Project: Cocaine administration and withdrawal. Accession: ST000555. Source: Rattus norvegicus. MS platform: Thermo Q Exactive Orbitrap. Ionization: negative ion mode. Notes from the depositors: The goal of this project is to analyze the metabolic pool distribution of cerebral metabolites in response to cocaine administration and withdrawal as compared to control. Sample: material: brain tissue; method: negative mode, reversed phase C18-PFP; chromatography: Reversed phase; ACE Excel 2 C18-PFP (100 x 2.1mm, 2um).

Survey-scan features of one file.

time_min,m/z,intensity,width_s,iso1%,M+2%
3.13,484.1,2.2e4,3,-,-
3.13,773.9,2.0e4,2,77,-
3.13,791.9,1.4e4,3,72,-
3.13,994.7,1.3e4,4,-,-
3.13,751.2,1.2e4,2,-,-
3.13,771.8,1.2e4,3,53,-
3.13,630.7,7.8e3,2,-,-
3.13,824.4,7.6e3,3,68,-
3.13,547.1,7.1e3,2,-,-
3.13,960.5,6.9e3,3,-,-
3.13,344.2,6.2e3,3,-,-
3.13,526.9,1.1e4,4,-,-
3.13,235.2,9.1e3,2,-,-
3.13,362.1,6.9e3,5,-,-
3.13,562.3,6.9e3,3,46,-
3.13,983.8,6.8e3,2,-,-
3.13,327.2,6.7e3,4,-,-
3.13,959.6,6.2e3,5,-,-
3.14,846.2,1.5e4,3,37,-
3.14,326.0,1.2e4,4,-,-
3.14,794.0,1.0e4,3,-,-
3.14,873.7,6.3e3,4,-,-
3.14,702.4,6.2e3,4,-,-
3.14,330.2,5.7e3,4,-,-
3.14,671.8,5.7e3,3,50,-
3.15,870.1,8.4e3,5,-,-
3.15,328.0,8.4e3,2,-,-
3.16,858.2,1.2e4,4,-,-
3.16,869.6,1.1e4,4,-,-
3.16,995.6,6.2e3,3,-,-
3.17,936.4,1.7e4,2,36,-
3.17,223.1,7.0e3,3,-,-
3.17,913.6,6.4e3,3,-,-
3.17,784.1,6.1e3,4,-,-
3.17,605.1,6.1e3,3,-,-
3.18,912.6,5.9e3,3,-,-
3.19,431.2,9.1e3,2,-,-
3.19,851.7,6.8e3,3,-,-
3.19,882.1,6.4e3,3,-,-
3.19,337.2,6.1e3,2,-,-
3.20,907.8,8.7e3,6,71,-
3.20,712.3,7.0e3,4,-,-
3.20,879.8,1.3e4,3,-,-
3.20,908.4,1.1e4,2,-,-
3.20,158.1,7.2e3,2,-,-
3.20,848.8,6.9e3,4,-,-
3.20,974.7,6.8e3,3,-,-
3.21,826.5,1.0e4,3,-,-
3.21,285.2,7.0e3,2,-,-
3.21,740.4,5.7e3,9,-,-
3.22,946.5,2.7e4,2,44,23
3.22,968.4,8.6e3,2,-,-
3.22,756.5,7.9e3,3,50,-
3.22,767.4,6.3e3,3,-,-
3.22,977.8,5.9e3,3,-,-
3.23,867.3,9.5e3,3,-,-
3.23,988.4,9.4e3,5,-,-
3.23,812.1,6.9e3,6,-,-
3.23,488.3,6.3e3,2,-,-
3.23,857.6,5.7e3,5,-,-
3.23,376.2,5.7e3,3,-,-
3.24,988.0,9.8e3,3,53,-
3.24,831.6,5.9e3,3,-,-
3.25,320.0,9.5e3,2,-,-
3.25,801.0,2.0e4,3,-,-
3.25,391.3,1.1e4,4,35,17
3.25,552.4,6.8e3,2,-,-
3.25,833.7,6.0e3,6,-,-
3.27,675.1,7.1e3,3,-,-
3.27,941.5,5.8e3,2,-,-
3.27,359.2,5.7e3,3,-,-
3.27,713.5,5.7e3,6,69,-
3.28,932.3,1.0e4,4,-,-
3.28,931.3,1.0e4,6,-,-
3.28,917.9,9.2e3,2,-,-
3.29,942.9,1.1e4,7,-,-
3.29,197.0,1.0e4,3,-,-
3.29,390.2,8.6e3,2,-,-
3.29,341.1,5.9e3,3,-,-
3.30,322.2,6.4e3,2,-,-
3.30,270.0,6.3e3,2,-,-
3.32,944.4,1.1e4,2,27,-
3.32,476.2,1.0e4,2,30,-
3.32,407.3,8.2e3,2,-,-
3.33,943.4,1.0e4,5,-,-
3.33,243.2,9.7e3,3,-,-
3.33,780.5,5.9e3,3,-,-
3.34,862.3,6.5e3,4,45,-
3.35,405.3,7.5e3,3,38,-
3.35,974.8,5.9e3,9,-,-
3.36,350.2,2.4e4,2,17,-
3.36,719.0,1.3e4,4,35,-
3.36,304.2,1.1e4,3,23,15
3.36,995.2,6.1e3,4,-,-
3.36,493.3,5.6e3,2,-,-
3.37,850.6,2.8e4,2,48,-
3.37,867.5,1.3e4,3,-,-
3.37,868.4,1.3e4,3,39,-
3.37,879.0,8.5e3,2,-,-
3.37,719.3,7.2e3,5,62,-
3.37,899.3,5.8e3,6,-,-
3.37,849.8,8.2e3,4,-,-
3.37,578.4,7.3e3,2,-,-
3.38,190.0,3.8e4,2,12,-
3.38,929.7,2.0e4,2,46,-
3.38,431.3,1.7e4,2,18,-
3.38,460.2,1.5e4,2,24,-
3.38,213.1,1.4e4,2,25,26
3.38,796.7,1.2e4,3,-,-
3.38,292.2,7.9e3,2,-,-
3.38,633.4,7.3e3,5,-,-
3.38,666.9,5.9e3,4,-,-
3.39,597.7,7.5e3,2,-,-
3.40,931.6,2.2e4,2,-,-
3.40,322.2,9.3e3,2,-,-
3.41,943.0,1.0e4,2,-,-
3.41,605.1,9.3e3,4,38,-
3.41,844.0,5.9e3,3,-,-
3.41,899.8,5.8e3,5,-,-
3.42,932.3,2.8e4,2,39,-
3.42,799.1,6.5e3,3,-,-
3.42,977.6,6.4e3,4,54,-
3.43,787.6,1.6e4,3,66,-
3.43,281.2,1.3e4,2,24,-
3.43,753.6,1.1e4,3,20,-
3.43,966.2,1.1e4,6,-,-
3.43,201.1,6.1e3,7,-,-
3.43,887.0,6.0e3,4,40,-
3.43,979.3,5.8e3,5,-,-
3.43,816.3,5.7e3,3,48,-
3.43,946.2,1.9e4,4,48,26
3.43,957.3,8.4e3,5,53,-
3.43,796.3,6.4e3,7,-,-
3.43,663.6,6.1e3,5,-,-
3.43,783.3,5.7e3,5,-,-
3.43,961.2,5.7e3,5,-,-
3.44,324.2,1.4e4,2,22,-
3.44,939.8,6.7e3,3,-,-
3.44,687.8,5.8e3,2,-,-
3.44,945.6,5.6e3,4,-,-
3.45,966.8,1.7e4,3,89,23
3.45,872.4,1.5e4,3,-,-
3.45,968.2,1.2e4,4,33,-
3.45,962.7,9.8e3,4,-,-
3.45,596.4,9.7e3,2,-,-
3.45,818.6,9.6e3,3,-,-
3.45,419.3,6.0e3,2,-,-
3.46,634.5,2.8e4,2,-,-
3.46,994.3,1.5e4,3,-,-
3.46,925.4,1.2e4,2,52,-
3.46,597.1,1.1e4,4,-,-
3.46,881.0,1.1e4,2,-,-
3.46,963.8,1.1e4,2,-,-
3.46,982.7,1.0e4,2,74,-
3.46,381.3,9.3e3,2,27,19
3.46,774.0,8.4e3,2,-,-
3.46,906.2,8.4e3,3,-,-
3.46,994.9,8.4e3,6,-,-
3.46,810.2,8.3e3,5,-,-
3.46,770.6,6.8e3,3,51,-
3.46,884.2,6.3e3,2,45,-
3.46,840.1,6.3e3,3,-,-
3.47,894.1,3.6e4,3,-,-
3.47,824.9,2.7e4,2,-,-
3.47,873.0,1.3e4,3,45,-
3.47,881.8,1.1e4,2,-,-
3.47,936.8,1.0e4,3,40,-
3.47,852.3,8.1e3,4,-,-
3.47,978.6,7.0e3,3,-,-
3.47,866.7,6.3e3,3,-,-
3.47,962.0,5.7e3,8,-,-
3.48,905.4,6.8e3,2,-,-
3.48,386.4,1.1e4,3,26,-
3.48,792.1,9.7e3,4,60,-
3.48,765.8,6.2e3,3,-,-
3.48,680.6,5.8e3,5,-,-
3.49,726.8,1.3e4,1,-,-
3.49,195.1,8.1e3,4,-,-
3.49,681.2,7.7e3,3,-,-
3.49,328.3,6.8e3,3,-,-
3.49,831.8,6.4e3,3,-,-
3.50,759.3,1.7e4,2,12,-
3.50,727.4,8.2e3,2,-,-
3.50,323.2,7.2e3,3,-,-
3.51,799.0,1.8e4,3,-,-
3.51,801.9,1.2e4,5,-,-
3.51,809.7,1.0e4,5,-,-
3.52,798.8,1.7e4,3,-,-
3.52,774.2,2.1e4,4,-,-
3.52,723.5,1.7e4,2,-,-
3.52,375.1,1.4e4,2,33,-
3.52,578.5,8.0e3,2,-,-
3.52,831.5,7.1e3,5,-,-
3.53,849.0,2.9e4,3,-,-
3.53,207.1,1.3e4,2,15,-
3.53,708.7,1.1e4,3,-,-
3.53,619.3,9.3e3,4,-,-
3.53,415.3,9.2e3,2,30,-
3.54,773.9,2.7e4,1,18,-
3.54,618.9,1.1e4,3,22,-
